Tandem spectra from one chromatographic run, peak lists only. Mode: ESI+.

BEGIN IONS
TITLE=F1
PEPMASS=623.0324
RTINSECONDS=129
125.994 6
204.975 5
245.939 4
269.938 5
274.936 4
287.947 5
289.943 8
290.930 6
291.939 4
309.956 4
311.946 4
329.961 4
331.951 14
333.948 5
349.967 4
351.960 11
352.945 3
353.952 8
373.965 6
391.976 4
393.970 31
395.966 6
413.977 15
415.974 15
416.959 4
455.988 26
457.985 7
475.996 28
476.994 3
477.989 41
478.981 7
540.006 100
541.011 13
558.016 38
559.028 5
623.033 89
END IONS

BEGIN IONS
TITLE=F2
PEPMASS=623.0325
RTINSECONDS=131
125.995 4
204.976 3
245.939 3
248.979 4
269.938 7
274.928 3
287.948 4
289.941 7
290.926 4
291.941 4
329.959 5
331.955 11
333.952 5
349.964 3
351.959 12
352.951 4
353.954 5
373.960 4
391.974 4
393.970 23
395.964 4
413.976 13
415.971 16
455.988 19
457.987 8
475.994 23
477.990 38
478.979 5
540.007 100
541.002 12
558.015 27
559.013 4
623.032 88
END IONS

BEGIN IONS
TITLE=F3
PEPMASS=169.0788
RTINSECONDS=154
115.054 12
149.036 3
167.011 4
169.078 100
END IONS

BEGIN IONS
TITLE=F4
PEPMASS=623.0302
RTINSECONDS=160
204.980 3
245.937 5
267.942 4
269.938 5
274.932 4
287.955 4
289.942 10
290.929 5
291.940 5
309.956 4
311.948 4
331.955 12
333.938 3
333.954 4
349.960 4
351.959 8
353.951 6
371.967 3
373.960 3
393.971 26
395.968 4
411.980 4
413.976 17
415.973 15
455.986 20
457.984 6
475.992 23
477.991 40
478.975 5
540.006 100
541.012 15
558.017 36
559.024 4
623.031 93
END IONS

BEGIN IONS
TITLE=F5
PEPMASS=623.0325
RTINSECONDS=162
125.995 3
204.975 4
247.936 4
248.978 3
269.937 7
274.931 3
287.945 6
289.943 8
290.923 3
309.949 3
329.958 5
331.954 12
333.948 4
349.964 5
351.960 9
352.945 4
353.953 5
373.964 5
393.968 23
395.966 6
413.974 14
414.975 3
415.971 15
416.966 4
455.988 19
457.986 8
475.995 26
477.989 40
478.981 5
539.866 3
540.006 100
541.011 11
558.018 35
559.023 4
602.028 4
623.034 88
END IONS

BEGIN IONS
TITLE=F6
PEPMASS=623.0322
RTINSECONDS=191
125.993 7
204.975 4
267.940 4
269.934 4
274.933 4
287.947 4
289.943 10
290.928 5
291.942 6
311.946 5
329.952 4
331.953 17
333.951 4
351.961 9
353.953 6
354.944 4
371.968 4
373.962 6
391.969 3
393.971 25
395.963 4
413.976 16
414.962 4
415.973 18
455.985 20
457.984 8
475.991 23
476.991 3
477.988 35
478.986 4
494.009 4
540.006 100
541.013 12
558.016 39
559.014 4
623.031 95
END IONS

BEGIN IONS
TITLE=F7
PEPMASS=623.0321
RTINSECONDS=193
125.994 4
248.981 4
269.937 7
287.952 5
289.942 8
290.923 4
291.943 3
329.960 4
331.954 13
333.947 4
351.963 7
352.943 4
353.956 5
373.963 5
391.972 4
393.967 23
395.965 5
411.982 3
413.976 11
415.972 18
416.962 3
455.985 17
457.986 7
475.994 25
477.990 40
478.988 4
540.007 100
541.009 11
557.901 3
558.016 33
559.028 3
623.032 83
END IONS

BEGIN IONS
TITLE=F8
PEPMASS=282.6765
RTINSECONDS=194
108.019 10
111.086 5
114.078 5
123.118 5
126.023 100
127.028 8
128.110 5
136.115 5
147.117 4
169.017 4
172.114 10
174.127 6
183.117 8
189.158 13
195.114 6
197.138 5
208.128 5
210.130 6
215.150 6
223.147 7
225.110 7
237.111 7
265.181 6
268.064 4
END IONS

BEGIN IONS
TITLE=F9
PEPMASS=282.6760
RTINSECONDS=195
124.116 7
126.024 100
128.026 16
130.084 8
131.093 7
136.113 8
150.123 6
153.111 7
162.062 7
169.105 7
171.143 7
182.105 7
187.144 7
193.114 7
197.128 7
210.084 8
210.993 7
215.137 7
224.135 8
241.011 6
265.188 7
268.208 8
END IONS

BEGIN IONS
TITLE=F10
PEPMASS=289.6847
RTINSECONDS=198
107.090 3
107.992 3
108.015 11
126.025 100
127.030 6
128.027 5
131.091 2
148.117 3
160.121 2
163.112 2
196.123 3
197.130 3
199.152 2
209.132 3
210.132 4
221.197 4
222.216 2
237.164 2
265.198 3
266.197 4
END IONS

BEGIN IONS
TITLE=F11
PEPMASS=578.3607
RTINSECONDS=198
126.016 1
130.051 1
148.119 1
173.136 1
197.133 2
217.083 2
256.160 1
311.118 1
368.252 1
418.191 1
435.228 1
435.334 3
436.303 2
453.249 1
453.292 3
453.345 20
454.343 6
560.340 3
561.305 2
561.355 2
576.361 1
578.363 100
END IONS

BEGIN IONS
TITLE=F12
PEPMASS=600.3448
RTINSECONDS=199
137.031 4
148.004 16
151.082 4
171.114 4
211.127 6
213.132 4
227.113 4
295.130 4
333.200 5
371.232 5
500.238 6
515.246 5
582.327 7
583.266 7
600.339 100
END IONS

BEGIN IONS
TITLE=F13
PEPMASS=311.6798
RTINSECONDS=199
108.017 30
126.024 100
126.050 13
127.030 26
137.112 11
149.090 11
151.121 10
155.019 11
179.057 11
183.127 14
221.130 12
251.143 12
255.132 12
264.111 10
264.170 11
266.188 14
END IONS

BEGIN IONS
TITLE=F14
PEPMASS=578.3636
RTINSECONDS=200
116.077 6
230.924 5
240.178 5
272.912 6
453.338 25
454.350 7
576.245 5
576.289 6
578.364 100
END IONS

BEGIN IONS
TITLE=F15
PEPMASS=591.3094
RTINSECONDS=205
126.024 2
168.108 4
194.123 2
197.144 3
229.079 2
233.149 3
234.018 2
234.151 2
235.152 2
247.113 2
272.139 2
279.109 2
306.978 2
423.232 2
448.239 2
448.290 5
466.291 37
467.304 11
468.293 3
513.169 2
532.250 2
554.145 2
570.244 2
573.302 6
574.265 2
591.315 100
END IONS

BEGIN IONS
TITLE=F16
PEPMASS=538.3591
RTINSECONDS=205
116.071 6
117.078 4
120.088 8
129.074 4
147.988 8
148.004 10
149.011 6
183.152 100
184.157 8
185.167 21
186.167 5
201.112 4
211.144 75
212.148 9
213.162 25
215.130 4
229.160 11
282.212 4
310.210 7
311.214 6
326.205 14
500.223 4
END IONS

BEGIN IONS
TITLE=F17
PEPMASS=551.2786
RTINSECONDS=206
116.078 5
128.073 9
145.082 3
154.084 4
155.089 4
172.106 2
173.141 3
174.096 3
183.123 4
193.118 3
197.133 3
199.110 3
201.134 3
208.066 10
215.128 3
215.150 3
223.147 3
225.054 3
227.129 3
237.155 3
265.183 5
266.188 3
293.193 4
314.133 3
374.035 2
380.254 4
408.252 22
409.251 8
426.257 22
427.273 3
489.188 3
533.219 6
533.261 9
534.237 6
534.278 3
551.272 100
END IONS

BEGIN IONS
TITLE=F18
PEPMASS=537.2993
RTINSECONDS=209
114.092 2
119.086 1
120.085 3
126.027 1
140.078 1
148.007 4
173.099 1
173.141 2
179.124 2
180.142 4
183.126 1
183.151 2
197.133 1
202.094 1
208.045 3
208.066 3
211.147 3
213.160 1
215.115 1
215.143 2
227.093 1
231.013 1
237.172 1
261.173 1
296.204 1
308.123 1
315.139 1
394.268 10
395.275 5
396.256 1
412.283 37
413.287 11
414.290 4
519.284 7
520.297 4
537.299 100
END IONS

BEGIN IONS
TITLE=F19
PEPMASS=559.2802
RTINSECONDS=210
114.094 6
117.077 4
130.100 5
148.011 12
152.014 4
155.055 4
155.073 7
156.079 5
186.038 4
197.132 13
213.156 6
215.150 5
253.166 4
253.199 4
293.176 4
303.095 4
311.226 4
321.139 4
333.189 6
340.154 4
347.186 4
372.234 4
375.145 4
382.077 4
391.229 5
394.276 4
398.206 4
416.239 5
434.291 7
435.271 8
470.223 4
536.131 4
541.269 7
542.268 6
559.284 100
END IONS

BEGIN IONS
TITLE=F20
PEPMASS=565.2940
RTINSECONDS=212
96.086 3
126.021 6
142.089 3
183.098 3
187.153 3
197.133 2
198.131 3
205.103 3
208.046 3
208.061 4
208.135 6
215.148 6
237.158 3
244.141 3
249.170 3
266.188 3
273.157 3
293.192 3
394.299 2
414.159 3
422.265 9
423.266 5
437.332 2
438.355 3
440.192 5
440.277 25
441.279 7
547.184 3
547.279 9
548.295 5
550.246 3
562.297 3
562.367 13
563.267 3
563.369 9
565.294 100
END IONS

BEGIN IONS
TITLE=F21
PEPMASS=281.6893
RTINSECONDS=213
108.016 24
126.024 100
148.115 10
149.031 14
173.103 8
208.120 9
210.180 8
221.188 9
237.138 10
264.168 13
265.195 8
END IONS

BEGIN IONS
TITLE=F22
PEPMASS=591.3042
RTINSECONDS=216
120.085 2
178.174 2
210.015 2
213.174 2
219.105 2
233.112 2
359.135 2
448.277 5
465.304 3
466.213 4
466.293 33
467.236 3
467.302 8
558.217 2
573.300 2
576.243 2
588.232 2
591.311 100
END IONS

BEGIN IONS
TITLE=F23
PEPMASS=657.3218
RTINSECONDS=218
114.074 4
123.057 3
131.086 3
161.123 3
209.126 3
211.117 4
215.146 7
228.146 5
234.114 3
246.084 4
300.149 5
419.204 3
514.307 8
515.288 5
532.312 28
533.226 3
533.302 13
534.324 6
550.289 3
558.239 4
586.190 4
606.220 3
639.326 12
640.290 3
657.329 100
END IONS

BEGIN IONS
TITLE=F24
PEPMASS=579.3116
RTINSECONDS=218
145.103 2
148.015 2
159.083 2
166.090 3
175.123 4
215.146 3
221.138 2
236.055 2
249.147 2
289.111 2
319.140 2
349.199 2
421.226 3
436.181 2
436.282 7
453.313 2
454.294 31
455.302 11
457.306 2
543.278 3
544.301 3
558.233 3
560.259 3
561.298 7
562.258 3
562.308 3
563.299 4
570.237 3
576.252 4
577.272 5
579.309 100
END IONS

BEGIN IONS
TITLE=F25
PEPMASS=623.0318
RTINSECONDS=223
125.995 3
204.972 4
245.939 4
269.937 3
287.948 5
289.945 6
290.925 6
291.941 3
309.950 3
311.946 3
331.955 9
333.953 4
351.959 10
352.948 3
353.949 4
373.961 3
393.972 21
395.966 6
413.979 13
415.970 12
455.987 16
457.981 5
475.991 23
477.991 33
478.977 4
540.006 100
541.008 13
558.014 26
559.027 3
623.031 92
END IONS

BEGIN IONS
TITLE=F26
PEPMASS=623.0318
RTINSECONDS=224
125.995 4
269.942 4
287.952 4
289.942 10
290.928 4
291.937 4
311.949 4
331.953 13
333.952 4
351.961 11
352.944 4
353.960 6
371.958 3
373.964 5
393.971 22
394.968 3
395.966 5
411.987 3
413.974 14
415.973 15
455.986 16
457.982 5
475.994 22
477.989 40
478.980 4
540.006 100
541.010 10
558.015 32
559.028 3
623.033 86
END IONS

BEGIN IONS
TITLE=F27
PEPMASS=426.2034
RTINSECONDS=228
104.054 2
105.006 4
105.038 100
106.039 9
107.038 2
115.091 3
122.060 3
134.061 19
174.085 7
175.093 3
176.072 34
177.074 2
183.102 2
188.108 98
189.075 2
189.110 13
205.130 2
237.127 6
251.109 3
251.140 12
253.146 2
304.164 3
385.199 2
END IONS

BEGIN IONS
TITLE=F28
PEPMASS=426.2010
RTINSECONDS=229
105.037 100
106.042 15
122.961 2
134.064 16
138.098 2
174.091 4
176.028 2
176.072 57
177.004 2
177.075 3
178.078 2
188.107 98
189.108 6
205.118 2
251.137 11
252.134 3
289.109 2
305.137 3
311.706 2
END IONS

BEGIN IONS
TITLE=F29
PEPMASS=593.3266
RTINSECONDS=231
102.058 3
126.024 5
148.014 3
170.106 5
197.137 3
201.092 3
215.131 4
236.160 3
240.083 3
249.152 4
293.190 3
337.253 4
450.298 8
451.288 3
468.242 6
468.309 21
469.321 13
470.304 3
517.200 3
534.213 5
536.207 5
536.251 8
552.245 4
554.135 3
554.245 22
555.244 7
559.245 3
570.240 6
571.237 4
572.183 10
572.254 65
573.264 17
574.253 7
575.313 15
576.312 4
593.327 100
END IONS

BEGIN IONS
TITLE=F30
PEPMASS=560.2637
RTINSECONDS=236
119.089 3
135.030 3
145.106 3
156.071 2
171.119 3
199.157 3
211.139 4
215.056 2
233.017 2
267.060 2
284.182 2
302.145 2
337.245 2
339.268 3
434.278 8
436.280 3
437.177 2
438.298 7
439.310 3
464.245 3
464.281 5
521.092 2
540.229 4
541.286 4
545.317 2
552.181 2
558.251 10
560.263 100
END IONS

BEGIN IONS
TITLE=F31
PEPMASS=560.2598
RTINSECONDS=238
147.999 8
208.071 5
272.906 5
297.230 5
337.025 5
438.291 6
464.137 5
464.288 4
489.335 4
557.258 5
558.228 9
560.266 100
END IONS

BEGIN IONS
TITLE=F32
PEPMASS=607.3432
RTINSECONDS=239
114.056 3
126.028 5
163.104 4
187.117 3
197.137 3
199.111 3
199.149 5
215.139 4
216.178 3
248.143 3
354.238 4
381.248 4
436.324 4
464.315 3
480.293 5
482.324 17
483.336 9
484.329 4
514.161 3
586.210 7
588.256 7
589.338 11
607.343 100
END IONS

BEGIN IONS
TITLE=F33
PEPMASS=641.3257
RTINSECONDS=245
126.024 1
145.097 1
172.114 2
197.137 1
208.059 1
215.144 2
251.182 1
266.198 1
268.120 1
275.178 1
284.124 1
284.165 2
293.188 3
320.163 1
334.216 1
470.301 1
498.232 1
498.296 5
516.186 2
516.311 28
517.225 1
517.306 8
518.248 1
518.313 2
570.180 1
570.240 6
571.255 3
572.243 2
577.313 1
588.230 2
593.196 1
623.318 5
624.287 2
624.321 4
625.315 1
641.325 100
END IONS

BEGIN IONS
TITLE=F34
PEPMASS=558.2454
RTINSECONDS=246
147.965 4
147.990 4
149.010 4
167.090 5
225.132 4
335.236 10
338.262 4
413.240 5
436.306 5
503.172 4
524.210 5
534.170 4
543.307 6
556.258 5
558.244 100
END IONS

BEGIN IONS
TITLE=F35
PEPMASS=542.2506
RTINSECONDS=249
251.133 3
321.085 3
337.226 4
366.924 3
396.262 3
524.201 3
540.232 8
542.249 100
END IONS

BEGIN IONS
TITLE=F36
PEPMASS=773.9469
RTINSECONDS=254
126.025 3
227.145 2
319.242 4
337.251 23
338.255 6
462.266 93
463.269 27
464.268 8
480.277 100
481.280 28
482.279 9
498.286 29
499.290 9
500.289 3
516.299 10
517.302 3
END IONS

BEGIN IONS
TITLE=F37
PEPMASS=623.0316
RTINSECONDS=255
125.995 4
245.937 4
269.938 4
287.948 5
289.944 7
290.927 5
291.941 4
329.958 4
331.954 14
333.949 4
351.961 10
353.954 6
373.965 5
393.970 23
395.963 4
413.979 15
415.971 16
416.963 4
455.987 20
457.985 7
475.991 25
477.989 38
478.985 5
540.005 100
541.008 13
558.017 32
559.021 4
623.033 98
END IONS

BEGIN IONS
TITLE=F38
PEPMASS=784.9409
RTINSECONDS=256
209.135 2
227.142 3
319.241 4
337.250 29
338.256 8
354.165 2
366.168 3
413.266 5
414.269 2
462.266 94
463.270 25
464.273 8
480.276 96
481.279 29
482.280 11
484.250 3
498.286 24
499.287 9
502.263 3
516.299 11
517.291 4
520.269 27
521.276 9
522.262 3
538.279 100
539.282 30
540.278 11
541.274 3
END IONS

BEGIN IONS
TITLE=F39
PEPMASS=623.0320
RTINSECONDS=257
125.994 4
269.939 4
287.947 5
289.943 8
290.931 4
291.939 4
311.947 4
329.958 4
331.953 13
333.949 4
351.960 9
352.946 3
353.957 4
373.964 4
393.970 24
395.965 3
413.976 15
415.974 12
455.987 21
457.983 6
475.993 21
477.988 37
478.986 4
540.006 100
541.008 12
558.018 33
559.021 4
623.033 91
END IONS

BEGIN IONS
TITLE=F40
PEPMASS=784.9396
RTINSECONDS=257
126.027 3
148.009 2
209.132 2
227.144 2
319.242 5
320.252 3
337.250 25
338.254 6
352.157 3
413.266 5
414.262 3
462.265 84
463.268 29
464.270 9
465.268 2
480.144 2
480.275 93
481.282 27
482.281 11
484.243 3
498.286 23
499.294 7
502.262 3
516.297 11
517.299 3
520.269 24
521.277 7
538.280 100
539.285 28
540.276 9
END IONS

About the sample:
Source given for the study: animalia
Acquired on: maXis
Preparation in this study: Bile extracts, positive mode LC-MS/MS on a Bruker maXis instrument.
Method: positive mode LC-MS/MS, maXis
Material: bile
Dataset: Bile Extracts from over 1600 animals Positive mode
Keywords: Bile Acids, Animals, Bile Salts
Accession: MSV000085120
